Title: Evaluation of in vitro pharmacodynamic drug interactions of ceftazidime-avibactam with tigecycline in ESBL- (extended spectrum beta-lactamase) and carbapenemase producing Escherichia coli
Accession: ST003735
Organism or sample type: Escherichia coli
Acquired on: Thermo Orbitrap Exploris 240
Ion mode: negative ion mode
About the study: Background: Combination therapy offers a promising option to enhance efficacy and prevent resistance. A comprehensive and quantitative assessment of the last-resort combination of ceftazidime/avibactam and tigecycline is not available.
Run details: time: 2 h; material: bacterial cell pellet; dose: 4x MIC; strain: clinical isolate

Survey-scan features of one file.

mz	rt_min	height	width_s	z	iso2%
116.026	19.33	1.2e5	2	-	-
90.010	19.33	1.2e5	4	-	-
107.025	19.33	1.1e5	2	-	-
66.010	19.33	1.1e5	6	-	-
96.057	19.33	1.1e5	3	-	-
104.026	19.33	1.1e5	3	-	-
189.078	19.33	1.0e5	6	-	-
210.079	19.33	1.0e5	7	-	-
183.068	19.33	1.0e5	6	-	-
161.083	19.33	1.0e5	2	-	-
108.057	19.33	9.3e4	2	-	-
184.063	19.33	9.3e4	6	-	-
200.094	19.33	9.2e4	6	-	-
177.078	19.33	9.2e4	6	-	-
190.074	19.33	8.9e4	6	-	-
162.067	19.33	8.9e4	6	-	-
108.020	19.33	8.7e4	6	-	-
185.084	19.33	8.4e4	6	-	-
146.073	19.33	8.3e4	6	-	-
149.047	19.33	8.2e4	6	-	-
81.046	19.33	8.0e4	2	-	-
202.074	19.33	7.9e4	6	-	-
101.061	19.34	3.7e5	23	-	-
141.017	19.35	6.9e5	3	-	-
106.041	19.36	1.3e6	3	-	-
83.025	19.40	1.0e6	8	-	-
141.017	19.41	6.7e5	14	-	-
116.929	19.41	6.6e5	5	-	-
85.030	19.42	2.2e5	16	-	-
155.002	19.43	8.5e5	4	-	-
66.010	19.44	1.6e5	6	-	-
157.124	19.45	2.0e5	63	-	-
189.078	19.45	9.9e4	8	-	-
213.090	19.45	9.8e4	9	-	-
225.090	19.45	8.3e4	7	-	-
183.068	19.45	7.8e4	9	-	-
61.018	19.46	2.0e6	4	-	-
132.057	19.47	3.3e5	4	-	-
157.052	19.47	2.1e5	6	-	-
118.041	19.47	2.0e5	3	-	-
159.068	19.47	1.7e5	9	-	-
121.052	19.47	1.3e5	5	-	-
147.068	19.47	1.1e5	4	-	-
110.036	19.47	1.1e5	5	-	-
134.073	19.47	9.5e4	3	-	-
107.025	19.47	9.2e4	4	-	-
109.041	19.48	5.7e5	5	-	-
107.036	19.48	4.6e5	4	-	-
145.052	19.48	4.0e5	4	-	-
167.837	19.48	3.7e5	3	-	-
124.052	19.48	3.2e5	5	-	-
120.057	19.48	2.2e5	4	-	-
133.052	19.48	2.1e5	4	-	-
163.063	19.48	1.7e5	9	-	-
105.046	19.48	1.6e5	4	-	-
123.057	19.48	1.4e5	5	-	-
148.052	19.48	1.4e5	4	-	-
136.052	19.48	1.4e5	4	-	-
134.036	19.48	1.1e5	5	-	-
138.067	19.48	9.2e4	4	-	-
144.057	19.48	8.7e4	5	-	-
96.057	19.48	7.8e4	4	-	-
61.018	19.49	2.1e6	6	-	-
83.025	19.49	1.4e6	3	-	-
130.041	19.49	2.8e5	4	-	-
92.026	19.49	2.8e5	4	-	-
131.036	19.49	1.8e5	4	-	-
186.079	19.49	1.5e5	9	-	-
65.999	19.49	1.5e5	5	-	-
67.030	19.49	1.4e5	6	-	-
116.026	19.49	1.2e5	4	-	-
198.079	19.49	1.2e5	9	-	-
150.067	19.49	1.1e5	4	-	-
104.026	19.49	1.0e5	4	-	-
90.010	19.49	1.0e5	6	-	-
173.083	19.49	9.5e4	7	-	-
172.063	19.49	8.2e4	9	-	-
79.030	19.49	7.8e4	3	-	-
175.063	19.49	7.8e4	9	-	-
155.002	19.50	8.9e5	19	-	-
85.030	19.51	2.2e5	6	-	-
116.929	19.53	6.1e5	14	-	-
167.837	19.54	4.2e5	4	-	-
186.079	19.56	1.4e5	4	-	-
61.018	19.57	2.0e6	2	-	-
61.018	19.58	2.0e6	3	-	-
171.068	19.59	2.1e5	4	-	-
198.079	19.59	9.6e4	4	-	-
225.090	19.59	7.8e4	4	-	-
73.030	19.60	8.6e5	13	-	-
61.018	19.62	2.1e6	2	-	-
101.061	19.62	5.2e5	18	-	-
119.017	19.62	3.2e5	9	-	-
85.030	19.62	2.4e5	15	1	-
171.832	19.62	1.5e5	27	-	-
175.063	19.64	8.1e4	4	-	-
186.079	19.66	1.4e5	3	-	-
198.079	19.66	9.0e4	3	-	-
61.018	19.67	2.0e6	3	-	-
73.030	19.67	8.3e5	4	-	-
83.025	19.68	1.0e6	10	-	-
109.041	19.68	5.1e5	4	-	-
82.030	19.68	1.6e5	4	-	-
110.036	19.68	1.0e5	9	-	-
116.929	19.69	5.9e5	8	-	-
167.837	19.69	4.5e5	8	-	-
61.018	19.70	1.9e6	5	-	-
65.015	19.72	1.5e6	18	1	-
66.010	19.72	1.2e5	4	-	-
90.010	19.72	1.0e5	4	-	-
167.837	19.73	4.4e5	8	-	-
122.036	19.73	8.3e4	8	-	-
124.052	19.74	2.5e5	8	-	-
145.052	19.74	2.4e5	3	-	-
132.057	19.74	2.0e5	4	-	-
130.041	19.74	1.7e5	4	-	-
133.052	19.74	1.5e5	4	-	-
131.036	19.74	1.2e5	8	-	-
116.026	19.75	8.8e4	5	-	-
133.992	19.76	1.4e5	48	-	-
61.018	19.77	2.1e6	8	-	-
61.018	19.79	2.0e6	4	-	-
83.025	19.79	8.6e5	14	-	-
107.036	19.79	3.3e5	2	-	-
163.063	19.79	1.5e5	3	-	-
159.068	19.79	1.3e5	6	-	-
148.052	19.79	1.1e5	3	-	-
131.036	19.80	1.2e5	4	-	-
155.002	19.81	8.5e5	5	-	-
141.017	19.81	6.5e5	15	-	-
155.002	19.84	8.4e5	4	-	-
61.018	19.85	2.0e6	4	-	-
119.017	19.85	3.3e5	11	-	-
107.036	19.86	2.8e5	2	-	-
85.030	19.86	2.6e5	6	-	-
66.010	19.86	1.3e5	2	-	-
131.036	19.86	8.8e4	3	-	-
171.832	19.88	1.4e5	11	-	-
167.837	19.92	4.3e5	7	-	-
119.017	19.93	3.2e5	6	-	-
145.052	19.98	3.4e5	3	-	-
124.052	19.98	2.8e5	4	-	-
107.045	19.98	2.3e5	3	-	-
120.057	19.98	2.1e5	3	-	-
130.041	19.98	2.0e5	3	-	-
123.057	19.98	1.3e5	3	-	-
105.046	19.98	1.2e5	3	-	-
144.057	19.98	1.0e5	3	-	-
122.036	19.98	9.3e4	5	-	-
138.067	19.98	8.5e4	4	-	-
